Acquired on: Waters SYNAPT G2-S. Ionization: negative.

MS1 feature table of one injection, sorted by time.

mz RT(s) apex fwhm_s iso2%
413.146 136 4.1e2 10 -
210.077 137 5.1e3 3 -
286.130 137 4.3e3 9 -
658.091 137 3.9e3 4 -
287.126 137 3.1e3 3 -
335.133 137 2.0e3 5 -
237.092 137 1.1e3 3 -
648.201 137 9.8e2 7 -
212.411 137 8.1e2 5 -
245.423 137 7.9e2 12 -
297.061 137 7.6e2 8 -
239.059 137 6.8e2 4 -
212.463 137 6.7e2 8 -
212.486 137 5.4e2 9 -
646.188 137 5.4e2 11 -
288.092 137 5.3e2 8 -
171.103 137 4.3e2 6 -
120.045 137 3.9e2 5 -
343.101 137 3.8e2 6 -
162.056 138 4.4e3 7 -
269.046 138 3.3e3 5 -
254.104 138 1.6e3 5 -
245.552 138 1.1e3 15 -
270.008 138 1.1e3 18 -
636.154 138 1.1e3 4 -
413.092 138 9.5e2 6 -
245.472 138 8.7e2 10 -
639.229 138 8.5e2 4 -
245.451 138 7.9e2 14 -
348.112 138 4.9e2 7 -
318.102 139 2.3e3 4 -
167.035 139 1.3e3 9 -
248.096 139 9.9e2 4 -
420.182 139 9.4e2 8 -
362.128 139 9.3e2 6 -
245.562 139 6.9e2 11 -
207.066 139 5.0e2 7 -
245.135 139 4.0e2 10 -
150.032 139 3.5e2 6 -
273.092 140 4.1e3 4 -
417.177 140 2.3e3 5 -
263.023 140 1.1e3 6 -
242.104 140 9.0e2 7 -
245.460 140 7.7e2 9 -
245.293 140 6.5e2 8 -
376.145 141 3.9e3 6 -
330.067 141 3.7e3 7 -
321.156 141 3.4e3 7 -
551.149 141 2.8e3 3 -
449.109 141 1.8e3 11 -
707.095 141 1.2e3 6 -
378.159 141 1.2e3 10 -
245.441 141 1.0e3 6 -
406.217 141 8.2e2 6 -
245.265 141 4.9e2 13 -
237.062 141 4.5e2 11 -
647.202 141 4.4e2 19 -
461.074 142 2.8e3 5 -
763.124 142 2.5e3 6 -
405.214 142 1.5e3 8 -
285.041 142 1.5e3 5 -
447.095 142 1.1e3 5 -
153.019 142 8.8e2 10 -
245.208 142 5.9e2 8 -
300.137 142 5.6e2 5 -
447.157 143 4.0e3 4 -
289.039 143 2.5e3 8 -
415.018 143 1.8e3 5 -
261.044 143 1.3e3 4 -
248.021 143 1.2e3 7 -
365.182 143 8.6e2 6 -
730.113 143 7.9e2 7 -
209.086 143 7.1e2 4 -
245.567 143 6.2e2 9 -
245.243 143 5.2e2 12 -
245.557 143 4.5e2 8 -
595.133 145 4.3e3 5 -
290.108 145 4.1e3 7 -
427.072 145 2.8e3 7 -
160.040 145 2.6e3 5 -
213.077 145 2.1e3 5 -
306.102 145 1.9e3 22 -
841.155 145 1.8e3 5 -
374.129 145 1.4e3 5 -
211.061 145 1.2e3 9 -
336.112 145 1.1e3 4 -
245.456 145 8.6e2 9 -
272.151 145 8.3e2 6 -
353.034 145 6.9e2 15 -
212.415 145 6.6e2 8 -
245.530 145 6.2e2 13 -
245.585 145 5.8e2 6 -
245.316 145 5.3e2 13 -
249.010 145 5.0e2 14 -
425.059 145 4.8e2 8 -
245.332 145 4.4e2 18 -
351.020 145 4.0e2 7 -
259.029 146 2.1e3 6 -
838.153 146 1.9e3 6 -
661.181 146 1.8e3 5 -
628.172 146 1.3e3 3 -
258.135 146 1.3e3 7 -
808.142 146 1.1e3 8 -
391.162 146 7.8e2 13 -
261.135 146 5.4e2 6 -
245.275 146 4.2e2 12 -
212.393 146 3.6e2 12 -
565.122 147 2.9e3 5 -
203.129 147 2.5e3 7 -
361.115 147 2.2e3 5 -
308.118 147 2.1e3 9 -
399.040 147 1.8e3 10 -
511.056 147 1.5e3 9 -
171.102 147 1.3e3 4 -
778.132 147 1.1e3 4 -
331.952 147 5.6e2 19 -
497.973 147 4.9e2 8 -
627.157 147 3.7e2 6 -
274.075 147 3.1e2 11 -
212.094 148 4.1e3 4 -
495.977 148 3.1e3 9 -
279.018 148 1.9e3 6 -
276.092 148 1.7e3 4 -
333.156 148 1.2e3 4 -
364.964 148 9.8e2 22 -
462.969 148 8.1e2 8 -
736.157 148 7.8e2 4 -
345.120 148 5.6e2 20 -
177.056 148 5.4e2 21 -
364.050 148 5.3e2 8 -
291.960 148 4.5e2 8 -
714.998 148 3.8e2 6 -
245.344 148 2.9e2 6 -
295.130 149 3.3e3 4 -
242.103 149 2.2e3 3 -
214.108 149 1.2e3 5 -
537.199 149 1.1e3 4 -
429.214 149 1.0e3 14 -
286.131 149 7.2e2 4 -
234.081 149 6.7e2 4 -
264.090 149 6.2e2 6 -
403.125 149 6.2e2 4 -
614.194 149 5.1e2 12 -
167.071 149 4.8e2 21 -
723.111 149 4.2e2 12 -
402.159 149 3.5e2 24 -
170.082 150 4.1e3 5 -
405.214 150 3.9e3 3 -
336.073 150 3.1e3 3 -
240.124 150 2.9e3 4 -
157.087 150 2.3e3 4 -
228.124 150 1.4e3 4 -
512.090 150 1.1e3 4 -
367.069 150 1.1e3 5 -
405.075 150 7.1e2 5 -
337.039 150 6.8e2 13 -
468.194 150 3.6e2 5 -
193.035 151 4.2e3 4 -
677.121 151 3.3e3 3 -
113.024 151 3.0e3 6 -
222.077 151 2.5e3 5 -
456.158 151 2.2e3 4 -
699.106 151 1.2e3 4 -
252.089 151 8.8e2 12 -
257.013 151 8.2e2 13 -
237.079 151 7.6e2 7 -
259.061 151 7.4e2 4 -
654.187 151 6.6e2 8 -
471.164 152 5.0e3 3 -
239.093 152 3.6e3 4 -
535.112 152 2.8e3 4 -
131.071 152 2.8e3 3 -
367.014 152 2.0e3 10 -
666.092 152 1.9e3 4 -
371.135 152 1.9e3 6 -
529.068 152 1.7e3 4 -
537.163 152 1.6e3 4 -
144.045 152 1.2e3 10 -
244.120 152 1.1e3 6 -
260.060 152 1.1e3 4 -
885.190 152 9.1e2 3 -
437.146 152 8.4e2 6 -
401.147 152 6.9e2 9 -
149.023 152 6.8e2 4 -
131.037 152 6.1e2 4 -
433.205 152 5.5e2 13 -
139.040 152 5.3e2 10 -
176.028 152 4.6e2 13 -
309.121 152 4.3e2 8 -
155.108 152 3.9e2 16 -
521.172 152 3.6e2 6 -
130.998 153 4.8e3 5 -
201.113 153 3.9e3 6 -
103.003 153 2.8e3 5 -
318.102 153 2.2e3 6 -
287.057 153 1.1e3 11 -
404.175 153 9.1e2 8 -
282.969 153 8.7e2 23 -
493.174 153 7.6e2 9 -
351.069 153 6.9e2 6 -
394.154 153 5.4e2 5 -
330.101 153 5.4e2 6 -
386.077 153 5.0e2 5 -
526.043 153 4.7e2 10 -
196.007 153 4.5e2 12 -
289.166 153 4.3e2 13 -
350.131 153 3.8e2 16 -
245.458 153 3.6e2 5 -
320.116 153 3.6e2 11 -
463.089 154 4.4e3 5 -
377.183 154 2.7e3 5 -
124.040 154 2.2e3 4 -
595.131 154 2.1e3 7 -
334.134 154 2.0e3 5 -
459.094 154 1.6e3 7 -
124.007 154 9.1e2 6 -
406.212 154 8.2e2 9 -
311.075 154 6.9e2 9 -
266.050 154 4.3e2 6 -
229.109 154 3.5e2 12 -
273.077 154 3.4e2 10 -
415.161 156 4.2e3 6 -
294.099 156 3.3e3 5 -
332.118 156 3.1e3 7 -
292.123 156 2.5e3 10 -
669.206 156 2.4e3 6 -
447.224 156 1.8e3 4 -
399.131 156 1.7e3 6 -
419.192 156 1.1e3 7 -
373.115 156 6.5e2 5 -
373.150 156 6.0e2 8 -
389.146 156 6.0e2 7 -
433.209 156 4.0e2 12 -
421.210 156 3.5e2 11 -
288.091 156 3.1e2 6 -
211.097 156 3.1e2 18 -
417.177 157 2.3e3 8 -
376.145 157 1.6e3 8 -
387.130 157 1.5e3 7 -
681.133 157 1.4e3 6 -
651.123 157 7.5e2 16 -
204.031 157 7.3e2 3 -
271.155 157 6.9e2 9 -
593.155 157 5.1e2 7 -
445.173 157 4.7e2 7 -
313.167 157 4.5e2 10 -
301.087 157 3.8e2 8 -
349.150 158 3.1e3 4 -
263.114 158 2.2e3 4 -
337.150 158 1.2e3 8 -
538.161 158 1.1e3 7 -
590.285 158 8.8e2 20 -
364.962 158 7.1e2 23 -
647.126 158 5.9e2 14 -
387.093 158 4.9e2 11 -
451.066 159 5.0e3 4 -
107.050 159 3.2e3 3 -
201.113 159 2.6e3 4 -
151.040 159 2.1e3 4 -
264.090 159 2.0e3 4 -
498.202 159 1.9e3 5 -
390.135 159 1.3e3 4 -
423.095 159 7.8e2 9 -
527.047 159 6.3e2 22 -
467.042 159 5.1e2 5 -
116.050 159 4.3e2 5 -
119.050 160 4.8e3 4 -
447.095 160 3.2e3 4 -
378.159 160 1.4e3 6 -
565.122 160 1.3e3 7 -
309.101 160 9.9e2 4 -
225.077 160 8.8e2 10 -
479.158 160 7.2e2 6 -
343.140 160 6.3e2 9 -
324.058 160 5.9e2 6 -
358.199 160 4.8e2 5 -
243.033 160 4.2e2 12 -
143.071 160 3.8e2 5 -
124.048 160 3.0e2 16 -
115.076 161 5.0e3 4 -
325.093 161 3.3e3 6 -
240.124 161 1.4e3 5 -
319.140 161 1.3e3 6 -
204.998 161 1.2e3 20 -
461.108 161 1.0e3 6 -
181.087 161 9.0e2 5 -
383.135 161 8.7e2 6 -
355.104 161 7.9e2 4 -
695.186 161 7.7e2 5 -
309.146 161 7.5e2 8 -
525.162 161 6.4e2 5 -
284.027 161 3.1e2 24 -
129.056 162 4.5e3 3 -
665.176 162 3.5e3 5 11
187.098 162 2.4e3 7 -
273.171 162 2.1e3 5 -
127.076 162 1.7e3 3 -
477.068 162 8.4e2 3 -
262.112 162 7.8e2 4 -
514.163 162 6.4e2 4 -
413.183 162 4.3e2 22 -
370.122 162 3.8e2 6 -
209.082 162 3.7e2 13 -
400.140 162 3.3e2 10 -
331.177 162 2.8e2 6 -
404.194 163 3.6e3 4 -
365.086 163 3.4e3 6 -
379.198 163 2.8e3 4 -
477.178 163 2.3e3 6 -
463.125 163 1.7e3 4 -
145.066 163 1.2e3 4 -
358.097 163 9.6e2 9 -
229.181 163 8.4e2 6 -
290.107 163 7.9e2 7 -
350.155 163 6.2e2 11 -
381.123 163 4.1e2 13 -
113.024 164 5.0e3 5 -
206.082 164 4.4e3 5 -
371.135 164 3.8e3 5 -
288.146 164 2.5e3 5 -
164.071 164 1.7e3 6 -
362.164 164 1.4e3 5 -
231.124 164 1.4e3 6 -
257.140 164 1.3e3 5 -
479.116 164 5.6e2 3 -
305.124 164 5.5e2 10 -
392.174 164 5.2e2 5 -
403.105 164 4.2e2 6 -
447.187 164 4.0e2 23 -
329.123 164 3.7e2 7 -
461.240 164 3.6e2 18 -
306.138 165 4.9e3 5 -
253.051 165 4.2e3 4 -
385.113 165 3.2e3 5 -
123.045 165 2.8e3 24 -
383.063 165 1.9e3 5 -
293.016 165 1.9e3 16 -
388.160 165 1.2e3 6 -
162.023 165 1.1e3 5 -
496.187 165 8.6e2 6 -
261.134 165 8.1e2 10 -
197.082 165 6.4e2 5 -
375.144 165 6.1e2 6 -
213.114 165 3.0e2 11 -
256.119 167 3.5e3 5 -
307.140 167 3.2e3 5 -
320.118 167 2.5e3 6 -
111.081 167 1.8e3 5 -
341.125 167 1.6e3 5 -
427.198 167 1.4e3 5 -
441.177 167 1.1e3 5 -
215.129 167 9.8e2 6 -
289.074 167 5.4e2 6 -
421.172 167 5.2e2 12 -
655.151 167 3.8e2 10 -
332.118 168 3.0e3 9 -
378.158 168 2.7e3 5 -
461.074 168 9.2e2 9 -
432.190 168 7.8e2 9 -
455.095 168 7.2e2 3 -
540.206 168 4.8e2 6 -
241.144 168 4.8e2 11 -
443.193 168 4.3e2 24 -
156.045 169 3.9e3 4 -
405.177 169 2.9e3 5 -
429.177 169 2.5e3 4 -
369.118 169 1.5e3 6 -
258.134 169 1.0e3 7 -
137.024 169 6.7e2 6 -
357.155 169 3.7e2 7 -
510.044 169 3.6e2 12 -
330.101 169 3.5e2 16 -
269.140 169 3.5e2 15 -
301.022 169 3.0e2 5 -
535.184 170 4.5e3 4 -
529.067 170 2.0e3 3 -
551.050 170 1.7e3 4 -
285.135 170 1.2e3 9 -
467.169 170 7.9e2 6 -
136.040 170 6.3e2 4 -
353.128 170 3.1e2 8 -
348.148 171 4.6e3 6 -
243.124 171 3.1e3 5 -
392.139 171 2.7e3 6 -
255.066 171 2.6e3 4 -
488.158 171 2.1e3 4 -
126.092 171 2.0e3 4 -
254.104 171 1.3e3 6 -
293.119 171 1.3e3 5 -
291.136 171 1.1e3 5 -
493.176 171 6.6e2 4 -
263.005 171 4.0e2 21 -
421.046 171 3.5e2 41 -
489.144 171 3.2e2 7 -
121.065 172 2.2e3 5 -
417.178 172 2.2e3 9 -
204.005 172 1.9e3 24 -
202.109 172 1.8e3 3 -
187.134 172 1.7e3 5 -
119.050 172 1.5e3 5 -
